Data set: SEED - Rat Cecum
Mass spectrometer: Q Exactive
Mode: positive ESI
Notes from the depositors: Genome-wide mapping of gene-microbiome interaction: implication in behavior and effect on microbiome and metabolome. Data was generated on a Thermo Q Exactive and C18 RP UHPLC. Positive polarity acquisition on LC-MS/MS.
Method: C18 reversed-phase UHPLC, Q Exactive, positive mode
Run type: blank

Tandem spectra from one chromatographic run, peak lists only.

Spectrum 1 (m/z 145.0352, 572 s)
84.960:11 97.008:8 121.966:11 122.019:100

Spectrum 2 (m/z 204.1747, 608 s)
72.938:3 84.045:3 113.964:100 131.974:34 138.056:6 139.085:2 204.174:69

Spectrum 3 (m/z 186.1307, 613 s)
61.011:29 70.997:18 74.097:27 79.021:46 88.022:45 93.037:34 98.971:19 122.964:72 158.888:18 163.115:100

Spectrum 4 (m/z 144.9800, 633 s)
62.929:20 103.955:14 121.966:100 144.982:4

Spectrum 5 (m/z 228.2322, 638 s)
57.071:5 228.232:100

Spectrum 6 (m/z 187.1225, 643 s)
53.026:1 88.022:14 122.964:4 145.980:2 187.123:100

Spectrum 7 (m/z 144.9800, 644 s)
62.929:21 103.956:14 121.966:100 144.982:3

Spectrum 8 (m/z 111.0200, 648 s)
52.062:18 70.066:100 87.005:90 89.111:20

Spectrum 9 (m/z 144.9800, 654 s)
62.929:20 103.956:11 121.966:100 144.982:4

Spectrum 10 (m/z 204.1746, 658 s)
72.937:6 113.964:100 131.974:36 154.990:7 194.217:4 204.175:64

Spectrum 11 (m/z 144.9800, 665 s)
62.929:19 103.955:12 120.965:2 121.966:100 144.982:4

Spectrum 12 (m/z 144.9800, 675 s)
62.929:21 103.955:15 120.965:3 121.966:100 144.982:3

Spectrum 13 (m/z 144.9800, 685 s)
62.929:20 103.956:14 120.965:3 121.966:100 144.983:3

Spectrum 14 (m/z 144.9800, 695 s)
62.929:17 103.956:13 120.965:2 121.966:100 144.982:2

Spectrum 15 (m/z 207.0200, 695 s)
115.964:100 133.974:30 156.990:3 165.991:5 171.919:2 184.002:14

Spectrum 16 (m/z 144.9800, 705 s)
62.929:20 103.955:13 120.965:4 121.966:100 144.982:5

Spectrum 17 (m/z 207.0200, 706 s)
85.882:2 115.964:100 133.975:29 165.991:4 184.002:12 188.791:3

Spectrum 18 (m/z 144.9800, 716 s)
62.929:19 103.955:13 120.965:3 121.966:100
